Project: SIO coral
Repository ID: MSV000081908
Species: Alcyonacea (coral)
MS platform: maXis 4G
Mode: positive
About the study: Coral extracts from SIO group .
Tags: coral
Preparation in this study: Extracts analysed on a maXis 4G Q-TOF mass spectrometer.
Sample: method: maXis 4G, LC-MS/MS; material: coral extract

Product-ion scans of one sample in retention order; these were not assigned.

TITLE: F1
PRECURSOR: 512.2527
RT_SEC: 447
m/z|Intensität
140.1419|0.04
150.0889|0.04
153.1122|0.04
157.1027|0.04
172.1668|0.04
213.0333|0.05
215.0219|0.04
219.2085|0.04
237.2189|0.09
255.2345|0.05
313.1735|0.05
473.4377|0.04
492.4355|0.04
512.2517|1.00

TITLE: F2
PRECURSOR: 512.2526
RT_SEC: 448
m/z|Intensität
145.0691|0.06
168.1414|0.08
178.0486|0.05
216.0268|0.06
219.0639|0.06
219.2054|0.11
230.0570|0.06
238.2304|0.10
284.2077|0.06
349.0775|0.07
474.4398|0.06
478.3109|0.06
493.2829|0.05
512.2536|1.00

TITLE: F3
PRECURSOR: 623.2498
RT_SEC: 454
m/z|Intensität
307.2203|0.13
308.2226|0.08
477.2318|0.23
478.2307|0.14
491.2068|0.38
492.2083|0.11
492.2416|0.09
502.2304|0.12
519.2410|0.10
536.2377|0.45
537.2424|0.15
538.2442|0.11
563.2311|0.22
623.2485|1.00

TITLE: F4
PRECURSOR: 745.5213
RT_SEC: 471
m/z|Intensität
338.3068|0.06
376.3231|0.08
377.1896|0.04
378.2900|0.10
392.3104|0.12
393.3130|0.04
551.3507|0.07
631.3325|0.06
633.3981|0.09
727.4769|0.04
742.5612|0.05
743.4419|0.07
743.5037|0.07
745.5208|1.00

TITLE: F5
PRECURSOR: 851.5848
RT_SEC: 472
m/z|Intensität
127.1072|0.06
142.0841|0.06
175.1441|0.05
199.1562|0.07
258.1856|0.04
451.2914|0.07
608.1814|0.06
632.7346|0.06
808.0031|0.06
848.5065|0.06
849.5859|0.07
849.9955|0.04
851.5849|1.00

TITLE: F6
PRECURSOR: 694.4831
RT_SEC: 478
m/z|Intensität
269.2222|0.09
307.2238|0.06
338.1215|0.08
345.1333|0.08
426.2974|0.09
526.2626|0.11
537.3255|0.08
561.3113|0.20
620.3187|0.06
634.3221|0.11
635.3484|0.13
677.4353|0.12
689.8830|0.08
694.4849|1.00

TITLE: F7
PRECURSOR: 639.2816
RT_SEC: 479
m/z|Intensität
451.2112|0.18
465.2271|0.21
466.2337|0.16
492.2098|0.12
493.2566|0.19
494.2687|0.09
503.2404|0.12
521.2558|0.15
523.2375|0.11
537.2499|0.10
538.2563|0.33
539.2566|0.18
565.2441|0.21
639.2819|1.00

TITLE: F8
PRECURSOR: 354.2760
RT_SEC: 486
m/z|Intensität
119.8082|0.06
354.2741|1.00

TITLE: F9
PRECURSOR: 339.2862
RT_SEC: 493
m/z|Intensität
95.0856|0.05
171.1350|0.04
298.3106|0.05
339.2848|1.00

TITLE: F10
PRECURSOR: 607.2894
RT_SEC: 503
m/z|Intensität
309.2752|0.05
434.2460|0.04
447.2159|0.05
460.2239|0.05
461.2278|0.07
491.2437|0.04
505.2253|0.04
506.2336|0.04
520.2462|0.04
533.2538|0.33
534.2546|0.11
535.2684|0.28
536.2694|0.09
607.2902|1.00

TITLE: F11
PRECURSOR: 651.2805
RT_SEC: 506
m/z|Intensität
477.2253|0.07
491.2370|0.08
501.2282|0.12
502.2322|0.08
505.2579|0.11
506.2599|0.15
519.2763|0.08
536.2410|0.09
549.2385|0.07
551.2574|0.08
563.2312|0.19
564.2722|0.85
565.2709|0.27
651.2811|1.00

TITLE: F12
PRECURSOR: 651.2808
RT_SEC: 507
m/z|Intensität
324.3257|0.09
501.2282|0.10
505.2584|0.09
506.2604|0.07
518.2262|0.06
535.2308|0.05
536.2397|0.11
537.2445|0.06
546.2160|0.06
563.2292|0.14
564.2723|0.68
565.2740|0.29
566.2745|0.06
651.2810|1.00

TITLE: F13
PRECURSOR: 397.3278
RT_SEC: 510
m/z|Intensität
148.1217|0.07
191.1053|0.11
198.1415|0.06
247.0796|0.07
327.2256|0.08
366.2996|0.06
373.3312|0.08
381.3309|0.08
395.3296|0.07
397.3277|1.00

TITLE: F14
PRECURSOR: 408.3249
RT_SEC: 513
m/z|Intensität
105.0702|0.52
120.0786|0.10
121.1021|0.14
122.0939|0.15
189.1236|0.11
189.1600|0.10
203.1782|0.11
244.1666|0.10
245.2307|0.11
269.2290|0.12
287.2350|0.23
406.3064|1.00
406.4138|0.11
408.3281|0.30

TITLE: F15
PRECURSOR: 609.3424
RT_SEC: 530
m/z|Intensität
95.0867|0.06
190.1520|0.07
237.0599|0.07
421.2337|0.18
423.2501|0.06
436.2582|0.07
477.2864|0.06
515.4058|0.06
522.2966|0.24
535.3097|0.09
581.3090|0.11
582.3134|0.15
583.3250|0.06
609.3429|1.00

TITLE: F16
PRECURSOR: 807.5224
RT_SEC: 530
m/z|Intensität
113.0976|0.10
165.1312|0.09
184.0728|0.26
333.2062|0.16
434.3238|0.15
436.3147|0.09
475.3281|0.17
497.3075|0.26
498.3123|0.15
551.2815|0.27
568.3603|0.11
805.4857|0.14
805.5237|0.10
807.5193|1.00

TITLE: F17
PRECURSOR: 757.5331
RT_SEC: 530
m/z|Intensität
132.0923|0.05
184.1315|0.05
294.1318|0.06
404.2798|0.07
483.3180|0.06
501.2627|0.08
501.3294|1.00
502.3312|0.22
503.3368|0.07
532.3159|0.06
546.3403|0.19
547.3437|0.05
548.3418|0.05
757.5273|0.30

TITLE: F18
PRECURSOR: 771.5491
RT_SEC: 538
m/z|Intensität
184.1336|0.03
294.1299|0.06
308.1432|0.03
418.2928|0.08
419.2967|0.03
449.2872|0.07
487.3495|0.03
494.3633|0.03
515.3441|1.00
516.3481|0.34
517.3500|0.06
546.3396|0.20
547.3387|0.06
771.5483|0.34

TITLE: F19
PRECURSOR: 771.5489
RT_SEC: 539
m/z|Intensität
279.1915|0.02
290.1399|0.05
294.1301|0.07
418.2929|0.05
449.2861|0.10
450.2903|0.05
515.3452|0.74
516.3450|0.26
517.3519|0.06
546.3395|1.00
547.3435|0.34
548.3459|0.05
771.5485|0.86

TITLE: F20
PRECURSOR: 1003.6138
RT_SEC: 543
m/z|Intensität
539.2167|0.02
583.2724|0.03
599.2561|0.03
627.2603|0.03
628.2581|0.05
659.1695|0.02
659.2828|1.00
660.2860|0.43
661.2853|0.11

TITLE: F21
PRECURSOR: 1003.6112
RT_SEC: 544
m/z|Intensität
302.1793|0.02
495.3700|0.02
599.2458|0.02
627.2501|0.06
628.2695|0.03
642.2755|0.02
659.2827|1.00
660.2849|0.48
661.2864|0.15
662.3025|0.02

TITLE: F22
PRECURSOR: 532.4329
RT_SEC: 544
m/z|Intensität
105.0704|0.10
107.0866|0.08
131.0849|0.15
145.1038|0.08
205.1530|0.07
243.2090|0.08
255.1732|0.11
260.2380|0.31
455.4381|0.07
507.2724|0.08
516.4424|0.44
517.4428|0.13
530.4528|0.12
532.4305|1.00

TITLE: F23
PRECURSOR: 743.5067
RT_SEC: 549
m/z|Intensität
134.0680|0.02
135.0764|0.02
199.1451|0.02
247.2018|0.02
321.1774|0.02
360.3265|0.02
386.3351|0.02
403.1493|0.02
517.3085|0.02
545.3847|0.03
605.3653|0.02
606.3600|0.02
741.4781|0.03
743.5072|1.00

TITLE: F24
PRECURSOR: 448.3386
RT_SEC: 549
m/z|Intensität
102.0931|0.03
109.1075|0.05
144.1053|0.03
366.3358|1.00
367.3388|0.28
368.3414|0.02
416.3814|0.04
448.3386|0.61

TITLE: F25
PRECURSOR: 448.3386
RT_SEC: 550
m/z|Intensität
366.3356|1.00
367.3387|0.29
368.3374|0.05
448.3384|0.43

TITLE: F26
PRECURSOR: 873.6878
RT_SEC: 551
m/z|Intensität
197.0764|0.07
245.1519|0.07
298.3044|0.09
317.2130|0.07
366.3346|0.52
367.2480|0.05
367.3388|0.13
368.3409|0.10
448.3360|1.00
449.3461|0.14
450.3437|0.04
749.4818|0.07
871.4446|0.05

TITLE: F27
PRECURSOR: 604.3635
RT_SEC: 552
m/z|Intensität
221.1321|0.08
334.1349|0.06
433.1942|0.09
434.2511|0.06
445.2437|0.05
447.2331|0.10
461.2278|0.10
462.2335|0.06
475.2469|0.09
517.2567|0.09
576.3703|0.15
577.3771|0.06
601.4523|0.06
604.3635|1.00

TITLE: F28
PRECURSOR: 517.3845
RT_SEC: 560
m/z|Intensität
133.0965|0.03
162.1166|0.03
220.1972|0.03
489.7018|0.04
515.3581|0.03
517.3839|1.00

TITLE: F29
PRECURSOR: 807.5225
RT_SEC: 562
m/z|Intensität
184.0746|0.08
301.0835|0.12
313.2703|0.09
314.2745|0.10
497.3089|0.29
498.3083|0.15
569.3243|0.25
625.3755|0.08
679.4395|0.31
721.4512|0.29
722.4576|0.12
761.4733|0.20
762.4799|0.12
807.5223|1.00

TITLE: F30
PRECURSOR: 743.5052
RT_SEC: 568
m/z|Intensität
151.0295|0.07
277.1944|0.07
327.1927|0.07
391.2846|0.05
413.2307|0.08
464.1876|0.07
518.3500|0.06
583.4398|0.07
629.3671|0.06
726.5024|0.05
740.4819|0.05
741.4865|0.18
743.5063|1.00

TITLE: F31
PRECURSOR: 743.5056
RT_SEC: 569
m/z|Intensität
109.0990|0.04
144.0825|0.04
161.0907|0.04
187.1486|0.04
279.1907|0.04
285.2432|0.05
313.2794|0.04
355.2999|0.04
433.2582|0.05
545.3623|0.04
561.4465|0.04
722.5322|0.06
741.4953|0.13
743.5049|1.00

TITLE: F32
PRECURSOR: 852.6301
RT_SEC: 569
m/z|Intensität
133.0644|0.07
149.1364|0.07
402.3304|0.09
413.2595|0.19
461.3337|0.12
462.3528|1.00
463.3578|0.33
464.3684|0.18
721.8649|0.07
808.0018|0.07
838.4827|0.07

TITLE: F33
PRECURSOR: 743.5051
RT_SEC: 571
m/z|Intensität
149.1193|0.01
200.0958|0.01
413.2607|0.01
489.3536|0.01
518.3502|0.02
522.8648|0.01
533.3013|0.02
545.3773|0.01
631.3799|0.05
686.4971|0.01
725.5010|0.01
732.1043|0.01
741.4900|0.02
743.5043|1.00

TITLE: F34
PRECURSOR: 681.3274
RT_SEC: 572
m/z|Intensität
493.2594|0.18
494.2634|0.11
519.2675|0.06
521.2859|0.15
565.2804|0.09
566.2828|0.12
575.2631|0.08
576.2702|0.06
579.2915|0.09
580.2974|0.07
593.3080|0.09
594.3176|0.37
595.3206|0.21
681.3268|1.00

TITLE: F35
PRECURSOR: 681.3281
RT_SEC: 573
m/z|Intensität
493.2600|0.21
494.2625|0.07
521.2917|0.11
522.2927|0.05
565.2790|0.16
566.2834|0.10
575.2664|0.08
579.2936|0.13
593.3092|0.13
594.3184|0.40
595.3228|0.18
621.3088|0.08
635.2826|0.07
681.3272|1.00

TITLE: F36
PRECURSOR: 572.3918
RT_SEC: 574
m/z|Intensität
95.0859|0.09
125.1337|0.15
169.1957|0.12
202.1253|0.11
221.2255|0.10
248.1249|0.19
266.1377|0.12
291.3069|0.10
400.2425|0.24
460.2683|0.13
512.3724|0.14
551.4982|0.10
557.6036|0.50
572.3885|1.00

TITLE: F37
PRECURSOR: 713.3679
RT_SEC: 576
m/z|Intensität
132.0900|0.08
245.1583|0.08
257.2076|0.17
262.2497|0.08
335.2546|0.13
433.1989|0.09
507.2637|0.08
508.2650|0.08
535.2130|0.10
535.2661|0.35
536.2720|0.16
685.3715|0.11
710.4663|0.09
713.3696|1.00

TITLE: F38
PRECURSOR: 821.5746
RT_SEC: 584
m/z|Intensität
133.1058|0.08
495.3121|0.09
517.3487|0.06
592.3547|0.13
594.3599|0.11
817.5693|0.15
818.5684|0.08
819.5664|0.08
821.5708|1.00

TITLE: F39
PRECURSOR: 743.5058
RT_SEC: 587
m/z|Intensität
124.1186|0.06
184.1368|0.07
294.1297|0.07
391.2098|0.06
418.2988|0.08
487.3580|0.06
515.3448|0.48
516.3450|0.18
517.3607|0.06
518.3408|0.07
603.3469|0.12
632.3937|0.06
741.4888|0.97
743.5054|1.00

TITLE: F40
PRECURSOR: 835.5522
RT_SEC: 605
m/z|Intensität
77.0626|0.05
131.0332|0.04
149.1327|0.04
323.1638|0.04
341.2637|0.04
363.2374|0.06
378.3190|0.05
419.3104|0.06
463.3015|0.07
508.3955|0.07
579.3141|0.09
737.4697|0.04
833.4924|0.11
835.5531|1.00

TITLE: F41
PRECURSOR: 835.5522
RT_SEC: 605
m/z|Intensität
134.1048|0.07
183.0656|0.06
184.0761|0.14
200.1438|0.05
251.1204|0.05
363.2532|0.05
401.2673|0.06
419.2745|0.06
510.4084|0.06
579.3137|0.06
580.3126|0.07
588.4633|0.05
833.4957|0.17
835.5527|1.00

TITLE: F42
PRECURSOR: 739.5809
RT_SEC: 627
m/z|Intensität
147.0812|0.32
149.1339|0.30
157.1240|0.32
159.1007|0.32
236.1459|0.52
285.2535|0.37
345.1927|0.31
479.7754|0.33
497.3243|0.41
545.3770|0.30
725.4896|0.38
736.6032|0.92
737.6177|0.50
739.5917|1.00

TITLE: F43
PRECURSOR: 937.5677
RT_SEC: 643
m/z|Intensität
537.2476|0.38
555.2597|0.26
571.2530|0.39
572.2629|0.57
573.2634|0.15
599.2476|0.52
600.2526|0.26
615.2827|0.47
641.2604|0.42
642.2626|0.17
659.2704|0.88
660.2772|0.50
661.2633|0.15
937.5650|1.00

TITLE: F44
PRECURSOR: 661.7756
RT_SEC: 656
m/z|Intensität
179.1548|0.12
197.1742|0.09
225.1812|0.36
226.1827|0.13
377.3729|0.18
437.4118|0.09
438.4186|0.11
489.5388|0.09
549.6019|0.29
550.5972|0.17
601.7242|0.10
658.8146|0.14
659.8121|0.09
661.7751|1.00

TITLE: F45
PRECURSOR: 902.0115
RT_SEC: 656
m/z|Intensität
531.4908|0.13
549.5068|0.10
560.4953|0.12
561.5206|0.20
564.5244|0.27
591.5370|0.17
592.5400|0.12
605.5626|0.12
622.5706|0.26
623.5804|0.91
624.5853|0.19
899.5490|0.18
900.0456|0.12
902.0161|1.00

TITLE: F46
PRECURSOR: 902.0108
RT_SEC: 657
m/z|Intensität
203.2245|0.12
549.5045|0.12
561.5119|0.20
562.5181|0.13
563.5314|0.18
577.5510|0.17
591.5345|0.28
592.5439|0.19
622.5727|0.23
623.5778|1.00
624.5815|0.41
899.5378|0.20
900.0428|0.13
902.0127|0.79

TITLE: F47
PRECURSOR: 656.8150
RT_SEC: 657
m/z|Intensität
133.1281|0.19
151.1460|0.14
161.1346|0.23
179.1533|0.21
189.1428|0.18
197.1744|0.14
207.1618|0.18
225.1823|1.00
226.1850|0.13
243.2023|0.24
355.3771|0.23
356.3831|0.13
467.5549|0.29
546.6319|0.14

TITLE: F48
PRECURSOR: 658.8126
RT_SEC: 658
m/z|Intensität
133.1291|0.13
161.1340|0.21
162.1426|0.14
197.1734|0.21
207.1629|0.49
225.1823|1.00
355.3759|0.28
377.3758|0.13
468.5548|0.12
489.5463|0.23
546.6299|0.25
549.6193|0.17
656.7961|0.13
658.8087|0.50

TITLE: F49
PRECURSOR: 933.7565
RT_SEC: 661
m/z|Intensität
504.3619|0.16
537.3748|0.43
538.3828|0.59
539.3892|0.23
552.3637|0.16
565.3796|0.60
566.3806|0.22
566.4205|0.28
582.4186|0.18
624.4094|0.29
625.4111|0.64
626.4100|0.52
931.8066|0.32
933.7592|1.00

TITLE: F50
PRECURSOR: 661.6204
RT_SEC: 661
m/z|Intensität
161.0971|0.12
225.1281|0.26
226.1346|0.15
377.2749|0.11
377.4325|0.10
489.4286|0.18
546.5012|0.09
549.4760|0.10
550.4677|0.31
573.5811|0.12
658.6556|0.13
659.5827|0.09
659.6391|1.00
661.6179|0.38

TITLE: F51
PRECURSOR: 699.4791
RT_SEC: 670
m/z|Intensität
278.1400|0.02
490.3140|0.03
527.4044|0.09
528.4184|0.03
564.4328|0.02
613.4399|0.34
613.5847|0.04
614.3762|0.03
614.4492|0.13
615.3668|0.02
615.4513|0.07
696.5344|0.02
697.5374|0.02
699.4783|1.00

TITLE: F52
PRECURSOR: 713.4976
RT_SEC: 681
m/z|Intensität
189.1676|0.06
541.4106|0.09
627.4579|0.30
628.4572|0.09
629.4673|0.06
694.5215|0.05
711.0615|0.04
713.4971|1.00

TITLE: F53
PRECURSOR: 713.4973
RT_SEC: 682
m/z|Intensität
195.0628|0.03
283.1486|0.02
474.3806|0.02
482.4019|0.02
541.4257|0.07
542.4361|0.04
543.4255|0.03
627.4609|0.31
628.4639|0.12
629.4650|0.07
630.4699|0.02
710.6182|0.04
711.5877|0.04
713.4953|1.00

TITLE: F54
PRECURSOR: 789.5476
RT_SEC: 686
m/z|Intensität
145.0660|0.12
207.1000|0.15
235.0956|0.17
251.0936|0.17
279.0841|0.53
280.0881|0.12
297.0967|0.13
617.4020|0.24
729.5273|0.28
730.5208|0.19
731.5249|0.12
786.5796|0.29
787.5895|0.12
789.5439|1.00

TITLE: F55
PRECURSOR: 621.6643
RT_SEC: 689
m/z|Intensität
203.1790|0.06
228.2493|0.07
236.2960|0.06
279.2625|1.00
280.2705|0.23
281.2711|0.05
515.4410|0.04
619.5262|0.07
621.6599|0.23

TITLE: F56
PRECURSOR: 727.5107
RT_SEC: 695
m/z|Intensität
195.0624|0.02
536.8692|0.02
555.4384|0.08
556.4346|0.03
557.4399|0.02
621.4948|0.02
641.4723|0.34
641.7581|0.02
642.4776|0.19
643.4754|0.03
706.5236|0.02
707.5314|0.01
724.6080|0.03
727.5099|1.00

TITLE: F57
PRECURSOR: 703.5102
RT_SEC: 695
m/z|Intensität
105.0684|0.06
159.1134|0.06
164.0826|0.06
211.1288|0.05
236.0675|0.05
319.7433|0.06
463.3186|0.06
479.2632|0.16
591.3843|0.41
592.3849|0.13
593.4072|0.05
631.5828|0.06
700.5644|0.04
703.5115|1.00

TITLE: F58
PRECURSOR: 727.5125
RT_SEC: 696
m/z|Intensität
156.0737|0.01
195.0614|0.02
555.3660|0.01
555.4338|0.07
556.4434|0.02
641.3951|0.02
641.4748|0.28
641.6533|0.01
642.4783|0.17
643.4769|0.03
644.4889|0.02
706.5305|0.01
725.5026|0.01
727.5117|1.00

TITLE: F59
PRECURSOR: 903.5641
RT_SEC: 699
m/z|Intensität
503.2437|0.16
504.2458|0.06
521.2543|0.09
537.2483|0.22
538.2559|0.41
539.2595|0.13
565.2442|0.40
566.2482|0.16
581.2753|0.09
607.2536|0.16
608.2575|0.06
625.2656|0.49
626.2679|0.19
903.5638|1.00

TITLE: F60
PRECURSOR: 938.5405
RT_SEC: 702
m/z|Intensität
525.2224|0.09
543.2104|0.08
555.1827|0.11
556.1961|0.12
573.2119|0.08
587.2043|0.06
601.2304|1.00
602.2302|0.54
603.2321|0.24
604.2250|0.08
660.2367|0.05
879.5329|0.06
936.5672|0.08
938.5402|0.30
